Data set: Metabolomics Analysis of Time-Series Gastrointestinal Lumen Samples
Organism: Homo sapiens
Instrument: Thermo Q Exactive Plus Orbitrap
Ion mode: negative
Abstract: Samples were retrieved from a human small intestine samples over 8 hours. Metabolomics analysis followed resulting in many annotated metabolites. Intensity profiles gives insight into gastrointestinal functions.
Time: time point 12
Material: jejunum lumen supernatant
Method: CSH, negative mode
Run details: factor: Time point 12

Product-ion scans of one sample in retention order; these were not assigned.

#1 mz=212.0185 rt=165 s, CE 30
92.0490, 305 | 134.0263, 57 | 136.0419, 192 | 140.9999, 323 | 146.0958, 488 | 148.1115, 999 | 156.0108, 221

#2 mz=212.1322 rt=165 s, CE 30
92.0490, 334 | 134.0263, 57 | 136.0421, 281 | 140.9999, 368 | 146.0959, 483 | 148.1116, 999 | 156.0108, 224

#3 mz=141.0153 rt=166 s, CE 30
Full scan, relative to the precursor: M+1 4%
83.8167, 971 | 96.7590, 979 | 110.5552, 999

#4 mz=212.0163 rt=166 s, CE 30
92.0490, 288 | 134.0267, 58 | 136.0422, 266 | 140.9999, 331 | 146.0959, 522 | 148.1115, 999 | 156.0109, 233

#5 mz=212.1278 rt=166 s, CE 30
92.0489, 333 | 134.0264, 57 | 136.0421, 273 | 140.9998, 351 | 146.0959, 508 | 148.1115, 999 | 156.0108, 235

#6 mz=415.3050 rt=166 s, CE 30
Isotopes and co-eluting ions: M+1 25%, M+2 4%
87.4264, 804 | 271.2086, 789 | 294.1007, 999

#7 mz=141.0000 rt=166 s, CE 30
117.4770, 999

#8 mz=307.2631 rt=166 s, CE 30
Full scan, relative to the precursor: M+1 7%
307.2630, 999 | 307.3479, 7

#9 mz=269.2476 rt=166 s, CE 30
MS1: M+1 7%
209.0774, 8 | 269.2475, 999

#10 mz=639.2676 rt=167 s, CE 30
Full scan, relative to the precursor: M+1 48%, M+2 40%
96.9585, 198 | 465.3023, 999

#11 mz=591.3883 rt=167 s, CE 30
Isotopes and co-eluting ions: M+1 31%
75.0071, 205 | 85.0278, 311 | 95.0124, 145 | 99.0070, 194 | 113.0228, 612 | 149.0592, 478 | 175.0231, 182 | 400.3345, 155 | 415.3562, 148 | 591.3885, 999

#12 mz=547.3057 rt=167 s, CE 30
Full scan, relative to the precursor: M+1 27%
96.9584, 228 | 465.3024, 999 | 547.3075, 38

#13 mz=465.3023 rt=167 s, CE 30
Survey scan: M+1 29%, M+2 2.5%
96.9584, 429 | 465.3022, 999

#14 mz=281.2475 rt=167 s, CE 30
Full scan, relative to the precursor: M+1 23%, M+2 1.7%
197.9229, 10 | 281.2474, 999

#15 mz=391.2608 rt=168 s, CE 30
70.0422, 131 | 74.9947, 125 | 86.9555, 129 | 204.0078, 202 | 227.1393, 137 | 330.2963, 160 | 331.2667, 999

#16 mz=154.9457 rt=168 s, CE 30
100.9004, 9 | 119.0379, 11 | 136.1479, 9 | 154.9457, 999

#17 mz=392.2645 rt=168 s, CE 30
81.4760, 518 | 119.3539, 628 | 203.1083, 573 | 213.6871, 561 | 283.5917, 614 | 332.2716, 999 | 347.8239, 602

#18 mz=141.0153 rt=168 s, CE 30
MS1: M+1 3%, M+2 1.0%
74.8291, 922 | 104.1961, 999

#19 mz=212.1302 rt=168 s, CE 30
92.0490, 263 | 134.0267, 62 | 136.0420, 245 | 140.9999, 340 | 146.0957, 513 | 148.1115, 999 | 156.0111, 211

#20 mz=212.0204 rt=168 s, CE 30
92.0490, 341 | 134.0263, 48 | 136.0422, 262 | 140.9999, 353 | 146.0959, 497 | 148.1116, 999 | 156.0109, 238

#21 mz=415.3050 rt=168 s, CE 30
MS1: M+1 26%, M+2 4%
70.5809, 709 | 77.3414, 638 | 83.6420, 663 | 130.5605, 650 | 159.5194, 690 | 314.8700, 999

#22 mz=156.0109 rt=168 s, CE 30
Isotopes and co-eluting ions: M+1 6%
78.9717, 18 | 79.9795, 19 | 92.0489, 456 | 156.0109, 999

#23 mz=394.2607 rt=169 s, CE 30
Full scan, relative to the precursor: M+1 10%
105.0244, 900 | 164.9232, 958 | 203.1209, 999 | 273.6955, 937 | 289.9581, 920

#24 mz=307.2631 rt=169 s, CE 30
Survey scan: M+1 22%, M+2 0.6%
76.8136, 13 | 307.2630, 999

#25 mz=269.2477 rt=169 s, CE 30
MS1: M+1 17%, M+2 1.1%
269.1774, 11 | 269.2475, 999 | 269.3377, 7

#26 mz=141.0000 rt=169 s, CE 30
85.3635, 914 | 103.3711, 999

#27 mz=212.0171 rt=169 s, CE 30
92.0489, 280 | 134.0260, 51 | 136.0423, 231 | 140.9998, 344 | 146.0958, 455 | 148.1115, 999 | 156.0106, 189

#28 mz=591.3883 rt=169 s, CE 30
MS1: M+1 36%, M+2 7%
75.0071, 214 | 85.0279, 312 | 95.0122, 118 | 99.0071, 156 | 113.0227, 583 | 149.0591, 463 | 175.0233, 113 | 400.3330, 181 | 415.3563, 171 | 591.3878, 999

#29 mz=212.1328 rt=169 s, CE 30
92.0489, 296 | 134.0265, 78 | 136.0421, 237 | 140.9999, 364 | 146.0958, 437 | 148.1115, 999 | 156.0110, 216 | 212.1344, 78

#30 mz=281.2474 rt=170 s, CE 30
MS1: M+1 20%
70.3099, 13 | 281.2474, 999

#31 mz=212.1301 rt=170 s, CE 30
92.0489, 321 | 134.0266, 53 | 136.0423, 237 | 140.9998, 357 | 146.0960, 548 | 148.1115, 999 | 156.0108, 212

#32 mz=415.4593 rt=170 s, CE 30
82.8741, 845 | 85.0450, 815 | 203.1087, 859 | 250.9183, 855 | 361.0105, 878 | 372.6625, 999

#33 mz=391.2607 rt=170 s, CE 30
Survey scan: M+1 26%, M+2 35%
74.5663, 350 | 87.8799, 333 | 197.6611, 999 | 299.7781, 309

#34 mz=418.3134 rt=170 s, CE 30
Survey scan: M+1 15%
82.2987, 192 | 85.9879, 147 | 127.2559, 176 | 137.2547, 169 | 147.5497, 157 | 197.8396, 999

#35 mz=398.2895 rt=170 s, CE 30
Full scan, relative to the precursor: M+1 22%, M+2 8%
77.9718, 824 | 168.8973, 647 | 204.2054, 769 | 229.0742, 674 | 230.8859, 715 | 254.9050, 880 | 304.2298, 999 | 357.1052, 739

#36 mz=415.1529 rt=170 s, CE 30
71.0944, 877 | 73.0810, 945 | 82.9717, 793 | 137.9424, 814 | 160.9277, 812 | 337.1814, 985 | 386.1646, 999

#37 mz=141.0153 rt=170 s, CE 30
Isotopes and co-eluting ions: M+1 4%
84.5138, 869 | 96.7313, 900 | 116.9220, 999

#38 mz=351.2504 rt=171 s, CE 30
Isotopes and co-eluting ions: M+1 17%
269.2475, 999 | 351.2499, 167

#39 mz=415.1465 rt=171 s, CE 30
123.3482, 843 | 203.1146, 999

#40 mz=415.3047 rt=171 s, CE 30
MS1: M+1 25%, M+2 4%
70.9242, 347 | 197.8801, 748 | 197.9001, 999 | 404.2048, 485

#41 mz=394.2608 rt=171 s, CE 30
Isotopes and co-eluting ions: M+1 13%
98.6526, 644 | 100.4401, 649 | 111.5915, 685 | 122.6538, 612 | 124.2776, 647 | 130.4767, 618 | 201.2717, 999 | 225.7736, 655 | 234.3883, 593 | 377.8040, 654

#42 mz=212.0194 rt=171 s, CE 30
92.0489, 288 | 134.0265, 48 | 136.0419, 200 | 140.9998, 338 | 146.0958, 467 | 148.1116, 999 | 156.0106, 209

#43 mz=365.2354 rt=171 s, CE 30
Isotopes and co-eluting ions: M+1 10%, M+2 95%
269.2476, 999 | 283.2644, 30

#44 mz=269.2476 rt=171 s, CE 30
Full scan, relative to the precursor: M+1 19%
269.1611, 6 | 269.2476, 999 | 269.3169, 11

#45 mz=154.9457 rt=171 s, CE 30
72.9912, 8 | 154.9457, 999

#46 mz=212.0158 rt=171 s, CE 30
92.0490, 313 | 134.0267, 52 | 136.0422, 232 | 141.0000, 336 | 146.0959, 500 | 148.1115, 999 | 156.0108, 203 | 198.1919, 53 | 212.0122, 82

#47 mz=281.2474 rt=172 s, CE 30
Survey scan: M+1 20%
70.3099, 11 | 281.2474, 999

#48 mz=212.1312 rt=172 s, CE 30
92.0490, 305 | 134.0266, 59 | 136.0420, 221 | 140.9997, 335 | 146.0958, 497 | 148.1116, 999 | 156.0108, 220

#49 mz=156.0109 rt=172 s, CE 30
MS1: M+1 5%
78.9716, 31 | 79.9795, 19 | 92.0489, 483 | 156.0108, 999

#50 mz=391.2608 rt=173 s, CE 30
112.8956, 208 | 147.1117, 190 | 172.8966, 207 | 197.8114, 999 | 303.0038, 180 | 310.8815, 210 | 331.2658, 862

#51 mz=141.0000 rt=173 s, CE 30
75.0046, 999 | 111.7141, 952

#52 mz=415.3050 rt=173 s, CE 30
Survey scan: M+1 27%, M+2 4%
256.9084, 999 | 283.8386, 722 | 314.8739, 963 | 339.9991, 717 | 357.1320, 718

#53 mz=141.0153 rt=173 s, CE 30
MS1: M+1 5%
75.9527, 821 | 84.9188, 962 | 94.9544, 999 | 98.8711, 908 | 102.9319, 792 | 104.9555, 848 | 123.0536, 899 | 127.0599, 882 | 127.1014, 984 | 136.1472, 853

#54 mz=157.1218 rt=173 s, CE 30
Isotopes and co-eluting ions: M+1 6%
93.0520, 22 | 96.9746, 36 | 98.9372, 23 | 113.9245, 241 | 157.1218, 999

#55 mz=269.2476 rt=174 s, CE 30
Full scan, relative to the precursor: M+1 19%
269.2474, 999 | 269.3345, 7

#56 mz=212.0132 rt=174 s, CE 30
92.0490, 316 | 134.0265, 56 | 136.0422, 213 | 140.9998, 362 | 146.0958, 489 | 148.1115, 999 | 156.0107, 213

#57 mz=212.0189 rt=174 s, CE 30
92.0490, 302 | 134.0263, 68 | 136.0421, 245 | 140.9998, 369 | 146.0959, 486 | 148.1116, 999 | 156.0109, 235

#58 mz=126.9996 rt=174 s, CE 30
70.4272, 813 | 73.5908, 865 | 88.9698, 999 | 96.9740, 963

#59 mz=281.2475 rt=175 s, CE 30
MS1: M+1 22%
70.3100, 12 | 281.2474, 999

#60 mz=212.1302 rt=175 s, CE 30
92.0490, 323 | 134.0264, 69 | 136.0421, 227 | 141.0000, 364 | 146.0959, 506 | 148.1116, 999 | 156.0107, 208

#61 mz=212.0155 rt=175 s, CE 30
92.0489, 314 | 134.0264, 62 | 136.0421, 273 | 140.9998, 361 | 146.0959, 484 | 148.1115, 999 | 156.0108, 192

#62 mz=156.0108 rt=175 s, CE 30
78.9720, 16 | 79.9794, 21 | 92.0490, 528 | 156.0109, 999

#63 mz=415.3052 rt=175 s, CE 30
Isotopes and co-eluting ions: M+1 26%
109.8766, 138 | 232.9189, 112 | 232.9470, 139 | 302.0337, 114 | 314.8727, 999 | 332.8839, 150 | 369.6557, 124 | 378.8652, 470

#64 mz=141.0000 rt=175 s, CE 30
72.2109, 997 | 77.8011, 871 | 80.4189, 999 | 138.4241, 948 | 138.4358, 925

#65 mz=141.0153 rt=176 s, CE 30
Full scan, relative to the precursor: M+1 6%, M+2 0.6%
70.9362, 815 | 88.9603, 999 | 100.9358, 795 | 101.8537, 776 | 102.0365, 863 | 103.1393, 775 | 110.9347, 810 | 120.1161, 905 | 120.1555, 834 | 128.9183, 774

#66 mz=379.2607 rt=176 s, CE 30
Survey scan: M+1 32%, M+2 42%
98.5547, 448 | 161.2446, 469 | 281.2460, 737 | 287.3730, 549 | 314.8720, 999

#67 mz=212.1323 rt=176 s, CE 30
92.0489, 330 | 136.0422, 222 | 140.9998, 323 | 146.0959, 464 | 148.1115, 999 | 156.0109, 229 | 197.9432, 47

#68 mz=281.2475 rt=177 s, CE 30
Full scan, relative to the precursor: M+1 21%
70.3099, 12 | 281.2474, 999

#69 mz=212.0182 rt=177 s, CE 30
92.0490, 308 | 134.0267, 51 | 136.0422, 224 | 140.9998, 325 | 146.0959, 432 | 148.1116, 999 | 156.0109, 211

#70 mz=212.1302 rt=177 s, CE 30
92.0489, 289 | 134.0266, 64 | 136.0421, 209 | 140.9998, 310 | 146.0958, 444 | 148.1115, 999 | 156.0109, 233

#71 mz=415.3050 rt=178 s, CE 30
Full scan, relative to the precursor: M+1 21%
158.0457, 126 | 314.8710, 999 | 332.8843, 222 | 378.8636, 173 | 397.3737, 117

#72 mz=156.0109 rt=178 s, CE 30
78.9718, 16 | 79.9795, 18 | 92.0489, 463 | 123.0729, 10 | 156.0108, 999

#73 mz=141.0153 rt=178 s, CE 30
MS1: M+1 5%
70.5703, 858 | 84.1454, 794 | 87.3721, 950 | 125.0304, 901 | 141.0172, 999

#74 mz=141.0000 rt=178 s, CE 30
123.9557, 999 | 129.8949, 921

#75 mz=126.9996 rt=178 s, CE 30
102.0642, 983 | 124.0082, 999

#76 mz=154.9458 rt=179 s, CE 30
72.9913, 14 | 104.9703, 6 | 154.9458, 999

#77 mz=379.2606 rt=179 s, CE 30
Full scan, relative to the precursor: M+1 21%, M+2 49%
281.2485, 698 | 283.2641, 999 | 304.2133, 988 | 314.8735, 707

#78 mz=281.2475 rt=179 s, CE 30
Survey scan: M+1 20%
70.3100, 11 | 281.2473, 999

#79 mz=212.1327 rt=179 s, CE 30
92.0489, 330 | 134.0267, 60 | 136.0420, 219 | 140.9997, 342 | 146.0958, 437 | 148.1115, 999 | 156.0110, 219 | 212.1340, 72

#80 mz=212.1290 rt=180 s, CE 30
92.0489, 310 | 134.0266, 71 | 136.0420, 226 | 140.9998, 327 | 146.0958, 487 | 148.1115, 999 | 156.0109, 206

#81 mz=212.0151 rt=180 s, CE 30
92.0490, 325 | 134.0265, 47 | 136.0421, 254 | 140.9999, 347 | 146.0959, 529 | 148.1116, 999 | 156.0109, 240

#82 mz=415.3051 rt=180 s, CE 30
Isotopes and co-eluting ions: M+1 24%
73.4100, 125 | 95.6504, 115 | 201.2655, 195 | 314.8730, 999 | 378.8636, 310

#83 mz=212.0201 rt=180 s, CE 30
92.0489, 320 | 134.0265, 57 | 136.0420, 212 | 140.9999, 331 | 146.0959, 465 | 148.1115, 999 | 156.0108, 201

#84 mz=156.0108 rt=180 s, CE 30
78.9717, 14 | 79.9794, 17 | 83.0042, 11 | 92.0489, 456 | 156.0108, 999

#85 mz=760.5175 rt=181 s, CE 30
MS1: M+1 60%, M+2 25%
146.5833, 23 | 148.1175, 23 | 150.5437, 25 | 156.5543, 21 | 188.6524, 25 | 223.7204, 24 | 268.3631, 22 | 291.5634, 24 | 480.2776, 197 | 760.5172, 999

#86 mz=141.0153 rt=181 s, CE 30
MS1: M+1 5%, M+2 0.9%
74.6515, 820 | 88.9267, 999 | 137.1889, 952

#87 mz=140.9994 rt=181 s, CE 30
122.8235, 829 | 130.9388, 999

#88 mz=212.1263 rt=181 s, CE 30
92.0489, 325 | 136.0419, 241 | 140.9999, 341 | 146.0958, 481 | 148.1116, 999 | 156.0110, 205

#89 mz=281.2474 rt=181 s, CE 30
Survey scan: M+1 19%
70.3099, 12 | 281.2475, 999

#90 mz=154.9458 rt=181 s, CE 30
72.9915, 12 | 154.9457, 999

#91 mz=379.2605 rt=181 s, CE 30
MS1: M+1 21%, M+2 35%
181.1580, 138 | 197.9237, 516 | 197.9448, 291 | 281.2453, 999 | 283.2637, 287 | 314.8719, 317 | 324.8346, 148

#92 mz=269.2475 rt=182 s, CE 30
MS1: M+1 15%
197.9321, 13 | 269.2475, 999

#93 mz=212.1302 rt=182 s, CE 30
92.0490, 321 | 136.0421, 224 | 140.9999, 364 | 146.0959, 490 | 148.1115, 999 | 156.0109, 197

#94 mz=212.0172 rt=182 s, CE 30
92.0488, 296 | 134.0266, 49 | 136.0420, 238 | 141.0000, 302 | 146.0958, 498 | 148.1115, 999 | 156.0110, 217 | 198.0049, 66 | 212.0148, 52

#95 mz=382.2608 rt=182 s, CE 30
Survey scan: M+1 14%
139.8463, 959 | 172.0930, 730 | 203.1152, 999 | 294.2332, 892 | 301.1002, 846 | 331.9633, 943

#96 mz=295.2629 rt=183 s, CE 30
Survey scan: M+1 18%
276.8777, 14 | 295.2629, 999

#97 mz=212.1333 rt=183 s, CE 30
92.0489, 331 | 134.0262, 55 | 136.0423, 222 | 140.9999, 368 | 146.0957, 500 | 148.1115, 999 | 156.0107, 240 | 212.1336, 68

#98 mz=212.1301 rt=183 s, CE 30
92.0489, 333 | 134.0264, 50 | 136.0421, 249 | 140.9998, 409 | 146.0958, 512 | 148.1115, 999 | 156.0109, 245

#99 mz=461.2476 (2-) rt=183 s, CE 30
78.9576, 87 | 152.9942, 999 | 279.2316, 996 | 280.2358, 97 | 643.2579, 22

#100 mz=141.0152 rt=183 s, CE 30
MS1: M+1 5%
86.3374, 999
